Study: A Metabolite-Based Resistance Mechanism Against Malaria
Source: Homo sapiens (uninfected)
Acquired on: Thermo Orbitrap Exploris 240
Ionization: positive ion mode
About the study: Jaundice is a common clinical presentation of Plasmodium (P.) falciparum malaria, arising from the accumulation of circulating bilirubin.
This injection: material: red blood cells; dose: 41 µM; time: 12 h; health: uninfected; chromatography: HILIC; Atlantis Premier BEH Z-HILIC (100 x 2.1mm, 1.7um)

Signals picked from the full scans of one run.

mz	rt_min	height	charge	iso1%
305.1966	3.06	3.4e5	-	-
862.3114	3.06	2.3e5	1	53
291.1810	3.06	1.1e5	1	22
246.1867	3.06	7.9e4	-	-
61.7863	3.06	7.8e4	-	-
245.1280	3.08	5.2e5	1	16
493.2800	3.08	1.8e5	1	35
706.2182	3.08	6.9e4	-	-
247.1362	3.09	3.3e5	-	-
269.1255	3.09	3.2e5	1	16
171.1489	3.09	3.1e5	-	-
248.1412	3.09	2.7e5	1	24
285.0994	3.09	2.0e5	-	-
291.1334	3.09	1.1e5	1	19
102.1275	3.11	1.7e5	-	-
90.0547	3.11	1.7e5	-	-
218.1310	3.12	2.1e5	-	-
261.1228	3.12	8.0e4	-	-
247.1569	3.12	6.9e4	-	-
130.0642	3.12	6.0e4	-	-
276.1800	3.14	2.4e5	1	16
218.1287	3.14	1.2e5	-	-
360.2023	3.14	1.0e5	-	-
76.0391	3.15	3.1e5	-	-
118.0860	3.17	2.6e5	-	-
194.1171	3.17	1.9e5	-	-
185.9830	3.17	1.5e5	-	-
240.1015	3.17	1.2e5	-	-
174.1485	3.17	1.1e5	-	-
301.0943	3.17	7.6e4	-	-
285.1204	3.22	1.1e5	-	-
61.0402	3.23	1.2e5	-	-
218.1531	3.23	6.1e4	-	-
833.3060	3.23	5.9e4	-	-
218.1311	3.25	4.3e5	-	-
115.0693	3.25	1.1e5	-	-
185.1281	3.25	1.0e5	-	-
218.1452	3.26	4.0e5	-	-
218.1473	3.26	1.4e5	-	-
199.1802	3.28	1.6e5	-	-
68.4643	3.28	1.2e5	-	-
195.1224	3.29	4.4e5	-	-
194.1172	3.29	1.9e5	-	-
60.0806	3.31	3.6e5	-	-
219.1355	3.31	1.9e5	-	-
85.0282	3.31	6.6e4	-	-
76.0391	3.32	3.1e5	-	-
218.1314	3.34	4.0e5	-	-
220.1423	3.34	3.8e5	-	-
218.1438	3.34	3.6e5	-	-
218.1492	3.34	9.0e4	-	-
218.1514	3.37	6.3e4	-	-
171.1489	3.39	2.9e5	-	-
130.1588	3.39	2.7e5	-	-
61.0840	3.39	7.1e4	-	-
194.1172	3.42	1.8e5	-	-
132.1016	3.43	1.7e5	-	-
708.5100	3.45	8.8e4	-	-
375.3210	3.45	8.8e4	-	-
279.1334	3.48	9.0e4	-	-
191.1104	3.52	6.1e4	-	-
83.0602	3.55	2.4e5	-	-
190.1070	3.57	6.3e5	-	-
76.0391	3.57	3.0e5	-	-
224.1640	3.58	7.9e4	-	-
104.0904	3.60	9.6e4	-	-
104.0940	3.62	1.0e5	-	-
231.1699	3.66	6.1e4	-	-
147.1173	3.68	1.9e5	-	-
207.2063	3.68	9.5e4	-	-
243.1828	3.68	8.7e4	-	-
146.1172	3.68	6.6e4	-	-
284.2062	3.69	1.4e5	-	-
276.1007	3.69	7.6e4	-	-
60.0806	3.71	7.2e4	-	-
105.1037	3.72	4.9e5	1	8
130.0972	3.79	9.4e4	-	-
148.1137	3.86	5.7e5	-	-
105.1129	3.86	9.3e4	-	-
214.1434	3.89	1.5e5	-	-
237.0462	3.89	1.3e5	-	-
198.1485	3.94	9.2e4	1	14
171.1489	3.97	2.6e5	-	-
194.1172	3.99	1.7e5	-	-
292.0957	4.00	8.6e4	-	-
75.0551	4.00	5.9e4	-	-
281.1491	4.02	1.1e5	1	17
130.1588	4.08	2.5e5	-	-
364.3415	4.10	6.5e4	-	-
118.0860	4.11	2.7e5	-	-
111.0914	4.14	2.5e5	-	-
206.1205	4.14	1.4e5	1	14
654.1307	4.14	6.2e4	1	55
195.1223	4.16	4.4e5	-	-
194.1171	4.16	1.8e5	-	-
263.1386	4.16	1.8e5	1	19
287.1538	4.16	9.1e4	-	-
259.1226	4.16	8.3e4	-	-
240.1519	4.16	6.8e4	-	-
152.1180	4.16	6.3e4	-	-
171.1489	4.17	2.7e5	-	-
375.3210	4.17	2.5e5	1	19
127.0724	4.17	6.9e4	-	-
374.3006	4.19	3.7e5	1	20
118.0860	4.19	3.0e5	-	-
291.0695	4.19	2.9e5	1	12
228.1954	4.19	2.4e5	-	-
313.1249	4.19	2.2e5	1	14
144.9819	4.19	1.7e5	-	-
160.1284	4.19	1.3e5	-	-
651.1443	4.19	1.1e5	1	39
246.1332	4.19	7.3e4	-	-
107.9666	4.19	6.6e4	-	-
272.2329	4.19	6.5e4	-	-
137.0455	4.20	5.6e5	1	6
307.0434	4.20	2.4e5	1	14
273.1382	4.20	1.5e5	-	-
161.1301	4.20	9.2e4	-	-
388.3163	4.20	7.1e4	1	24
202.9732	4.20	6.0e4	-	-
170.1173	4.22	1.8e5	1	13
201.9753	4.22	1.3e5	-	-
393.3383	4.22	1.1e5	1	25
174.1485	4.22	1.0e5	-	-
123.9405	4.22	6.7e4	-	-
101.0595	4.25	3.0e5	1	7
90.0911	4.27	2.3e5	-	-
61.0476	4.28	1.6e5	-	-
194.1172	4.30	1.9e5	-	-
194.1172	4.36	1.9e5	-	-
365.1271	4.37	1.3e5	-	-
194.1172	4.45	1.9e5	-	-
166.0859	4.47	4.1e5	-	-
237.0463	4.47	8.9e4	-	-
184.1077	4.48	7.5e4	-	-
161.1365	4.50	4.4e5	-	-
91.0945	4.51	6.1e4	-	-
171.1489	4.53	2.9e5	-	-
260.1235	4.53	9.5e4	-	-
118.0860	4.56	3.0e5	-	-
195.1224	4.59	4.6e5	-	-
111.0914	4.59	2.8e5	-	-
97.0758	4.59	1.1e5	-	-
707.4897	4.61	9.1e4	-	-
126.1007	4.62	2.4e5	-	-
194.1172	4.64	1.8e5	-	-
76.0392	4.65	3.1e5	-	-
100.1118	4.65	1.4e5	-	-
247.0935	4.67	6.0e4	-	-
171.1489	4.68	3.2e5	-	-
205.1197	4.68	1.1e5	-	-
166.0811	4.68	7.3e4	-	-
86.0962	4.70	3.2e5	-	-
186.1486	4.70	2.7e5	-	-
268.0723	4.70	8.1e4	-	-
118.0860	4.71	3.0e5	-	-
188.1278	4.71	1.5e5	-	-
284.0461	4.71	1.0e5	-	-
60.0442	4.76	5.2e5	-	-
166.0885	4.76	4.6e5	-	-
166.0917	4.76	1.3e5	-	-
495.3420	4.76	1.1e5	-	-
198.1600	4.76	6.9e4	-	-
166.0933	4.76	6.1e4	-	-
192.0104	4.77	8.7e4	-	-
196.1257	4.77	5.9e4	-	-
281.1491	4.79	2.5e5	1	18
106.0860	4.81	4.7e5	-	-
205.1197	4.81	2.8e5	-	-
152.0564	4.82	6.3e5	1	7
302.1163	4.82	3.8e5	1	15
174.0383	4.84	5.1e5	1	5
781.2540	4.84	4.9e5	-	-
149.0594	4.84	2.1e5	-	-
121.0839	4.85	2.8e5	-	-
166.0812	4.85	1.7e5	-	-
166.0823	4.85	1.4e5	-	-
196.0939	4.85	1.3e5	-	-
212.1060	4.85	7.8e4	-	-
152.0564	4.87	6.1e5	1	7
173.1030	4.87	7.0e4	-	-
181.9878	4.87	5.9e4	-	-
171.1028	4.88	4.1e5	-	-
782.2572	4.88	2.4e5	1	35
787.2742	4.88	1.5e5	1	56
192.0105	4.88	1.3e5	-	-
190.0860	4.88	7.5e4	-	-
173.1094	4.90	3.3e5	1	18
224.1279	4.90	1.4e5	-	-
131.0490	4.90	9.2e4	-	-
155.0796	4.90	8.5e4	-	-
191.0155	4.90	7.7e4	-	-
166.0814	4.91	1.8e5	-	-
387.0843	4.91	6.7e4	-	-
172.1328	4.93	4.7e5	-	-
100.1118	4.93	1.0e5	-	-
204.0963	4.93	9.1e4	-	-
204.1992	4.93	7.1e4	-	-
137.0707	4.94	5.1e5	-	-
204.1091	4.94	1.9e5	-	-
168.0902	4.94	1.1e5	-	-
210.0495	4.94	1.1e5	-	-
336.1694	4.94	1.0e5	-	-
133.0986	4.94	1.0e5	-	-
190.1434	4.94	9.1e4	-	-
103.0540	4.94	8.3e4	-	-
420.3311	4.94	6.8e4	-	-
204.0827	4.96	1.4e5	-	-
205.1325	4.96	1.1e5	-	-
706.2181	4.96	6.9e4	-	-
462.3611	4.96	6.4e4	-	-
268.0110	4.96	5.9e4	-	-
90.0547	4.97	1.9e5	-	-
168.0686	4.97	1.3e5	-	-
146.9801	4.99	8.3e4	-	-
353.1000	4.99	6.1e4	-	-
85.0277	5.00	1.8e5	-	-
85.0267	5.00	1.4e5	-	-
120.1017	5.00	8.2e4	-	-
620.1656	5.00	6.5e4	-	-
184.1442	5.00	6.5e4	-	-
107.0894	5.00	6.2e4	-	-
439.3815	5.00	5.9e4	-	-
85.0283	5.02	3.0e5	-	-
145.0493	5.02	2.7e5	-	-
680.4788	5.03	1.0e5	-	-
660.2122	5.03	7.2e4	-	-
159.1208	5.03	6.7e4	-	-
182.1286	5.05	1.4e5	-	-
769.2513	5.05	9.7e4	-	-
341.2428	5.05	7.8e4	-	-
76.0391	5.06	3.8e5	-	-
162.1122	5.06	1.1e5	-	-
132.0931	5.06	7.9e4	-	-
102.0905	5.06	7.8e4	-	-
619.1625	5.08	1.4e5	-	-
275.0532	5.08	9.8e4	-	-
745.2750	5.08	8.2e4	-	-
92.1100	5.10	6.4e5	-	-
158.1173	5.10	4.5e5	-	-
243.1699	5.10	1.3e5	-	-
100.1119	5.10	1.0e5	-	-
461.3577	5.11	2.7e5	-	-
64.0156	5.11	1.2e5	-	-
277.0486	5.11	7.0e4	-	-
748.2732	5.13	3.5e5	1	24
407.2380	5.13	3.1e5	1	20
204.1105	5.13	2.4e5	-	-
138.1155	5.13	2.4e5	-	-
207.1301	5.13	1.7e5	-	-
794.5464	5.13	8.7e4	-	-
173.1281	5.13	8.3e4	-	-
341.0975	5.13	7.8e4	-	-
102.0902	5.13	7.2e4	-	-
87.0996	5.14	4.3e5	-	-
269.0875	5.14	9.8e4	-	-
397.1534	5.14	8.7e4	-	-
754.2872	5.14	8.7e4	-	-
244.1904	5.14	6.8e4	-	-
319.1157	5.16	1.1e5	-	-
234.0266	5.16	1.0e5	-	-
204.0998	5.17	1.2e5	-	-
204.0777	5.17	9.3e4	-	-
204.1684	5.17	7.6e4	-	-
204.1375	5.19	1.9e5	-	-
201.1314	5.19	1.7e5	-	-
307.0435	5.19	9.6e4	-	-
204.2007	5.19	8.5e4	-	-
209.0915	5.19	7.5e4	-	-
204.1333	5.22	3.6e5	-	-
100.1119	5.22	1.1e5	-	-
368.2190	5.22	7.8e4	-	-
684.1624	5.22	7.5e4	-	-
204.0892	5.22	6.5e4	-	-
204.1642	5.23	1.6e5	-	-
204.1401	5.23	1.5e5	-	-
204.1029	5.23	1.2e5	-	-
700.1366	5.23	6.8e4	-	-
819.2903	5.23	6.5e4	-	-
195.1224	5.25	4.1e5	1	16
374.3007	5.28	1.1e5	-	-
100.1119	5.28	1.0e5	-	-
242.0786	5.28	9.0e4	-	-
204.1653	5.28	7.8e4	-	-
226.1046	5.28	6.9e4	-	-
202.1436	5.30	3.0e5	-	-
192.1227	5.31	5.5e5	1	9
118.0860	5.33	2.8e5	-	-
173.1362	5.33	1.8e5	-	-
159.1489	5.33	1.5e5	-	-
160.0965	5.33	7.4e4	-	-
336.1695	5.34	6.9e4	-	-
142.0860	5.36	1.4e5	-	-
260.1059	5.36	9.0e4	-	-
262.0852	5.37	7.2e4	-	-
122.0962	5.39	7.7e4	-	-
243.2791	5.39	6.9e4	-	-
114.0660	5.44	2.1e5	-	-
330.0878	5.44	9.9e4	-	-
176.1278	5.45	5.6e5	-	-
347.2170	5.45	1.1e5	-	-
90.0547	5.47	1.9e5	-	-
309.1182	5.47	7.4e4	-	-
92.1100	5.48	5.1e5	-	-
76.0391	5.48	3.1e5	-	-
217.1543	5.48	7.3e4	-	-
188.1390	5.50	6.0e5	-	-
461.3577	5.50	1.7e5	-	-
122.0710	5.50	1.4e5	-	-
747.2697	5.51	4.7e5	1	44
260.1236	5.51	1.5e5	-	-
116.0816	5.51	7.6e4	-	-
144.0908	5.53	1.1e5	-	-
144.1243	5.53	8.6e4	-	-
259.1761	5.53	7.3e4	-	-
132.0981	5.54	4.2e5	-	-
144.0953	5.54	1.9e5	-	-
144.0931	5.54	1.3e5	-	-
139.1224	5.54	8.3e4	-	-
80.0493	5.54	6.7e4	-	-
138.1217	5.56	6.0e4	-	-
74.0963	5.57	6.0e5	-	-
130.0861	5.57	1.9e5	-	-
234.0267	5.57	1.2e5	-	-
175.0863	5.57	9.7e4	-	-
84.0800	5.57	9.4e4	-	-
219.1699	5.57	7.2e4	-	-
279.1334	5.59	5.3e5	1	13
69.0697	5.59	2.2e5	-	-
266.1083	5.59	6.1e4	-	-
79.0210	5.61	5.1e5	-	-
309.1779	5.61	2.3e5	-	-
319.1156	5.61	1.0e5	-	-
794.5463	5.61	7.8e4	-	-
150.1121	5.61	7.4e4	-	-
341.0975	5.61	6.7e4	-	-
87.0996	5.62	5.1e5	-	-
408.2057	5.62	4.9e5	-	-
145.0986	5.62	4.2e5	-	-
138.1155	5.62	2.8e5	-	-
203.1580	5.62	2.1e5	-	-
274.1215	5.62	1.7e5	-	-
122.0710	5.62	1.6e5	-	-
204.0864	5.62	1.0e5	-	-
144.1126	5.62	1.0e5	-	-
144.1143	5.62	8.3e4	-	-
144.0748	5.62	8.1e4	-	-
173.1281	5.62	7.3e4	-	-
144.1471	5.62	6.6e4	-	-
325.1519	5.64	1.7e5	-	-
144.0755	5.64	6.3e4	-	-
317.0892	5.65	8.5e4	-	-
314.0567	5.65	6.9e4	-	-
144.0872	5.65	6.9e4	-	-
83.0602	5.67	2.1e5	-	-
759.2694	5.67	1.9e5	1	39
409.2092	5.67	9.6e4	-	-
196.1328	5.67	8.1e4	-	-
244.0787	5.67	7.4e4	-	-
260.0526	5.67	7.1e4	-	-
84.0803	5.68	1.2e5	-	-
166.0835	5.70	4.7e5	-	-
84.0803	5.70	1.2e5	-	-
275.1960	5.70	7.6e4	-	-
319.2221	5.71	1.4e5	1	26
277.1042	5.73	1.6e5	-	-
176.1316	5.73	9.5e4	-	-
329.2065	5.74	3.8e5	1	17
144.1108	5.74	7.7e4	-	-
176.1218	5.74	6.6e4	-	-
203.1499	5.74	6.3e4	-	-
76.0755	5.76	7.5e4	-	-
195.1224	5.81	3.8e5	-	-
194.1172	5.81	3.4e5	-	-
145.0987	5.81	1.4e5	-	-
178.0859	5.81	1.0e5	-	-
159.0913	5.81	9.8e4	-	-
156.0418	5.82	4.0e5	-	-
79.0210	5.82	3.9e5	-	-
176.1237	5.82	9.4e4	-	-
233.0781	5.84	7.1e4	-	-
111.0914	5.85	4.0e5	-	-
119.0829	5.85	2.7e5	-	-
195.1224	5.87	3.8e5	-	-
261.1804	5.88	4.1e5	1	15
116.0704	5.88	1.1e5	-	-
118.0670	5.88	9.7e4	-	-
190.0893	5.88	8.6e4	-	-
226.1434	5.90	1.1e5	-	-
179.0043	5.93	5.0e5	-	-
162.1234	5.93	4.3e5	-	-
164.1278	5.93	2.5e5	-	-
72.0806	5.93	1.3e5	-	-
293.2066	5.93	6.7e4	-	-
158.0399	5.95	1.0e5	-	-
229.1610	5.95	6.3e4	-	-
140.0679	5.96	3.1e5	-	-
118.0785	5.98	1.8e5	-	-
118.0927	5.98	1.6e5	-	-
733.2541	6.01	7.5e4	1	44
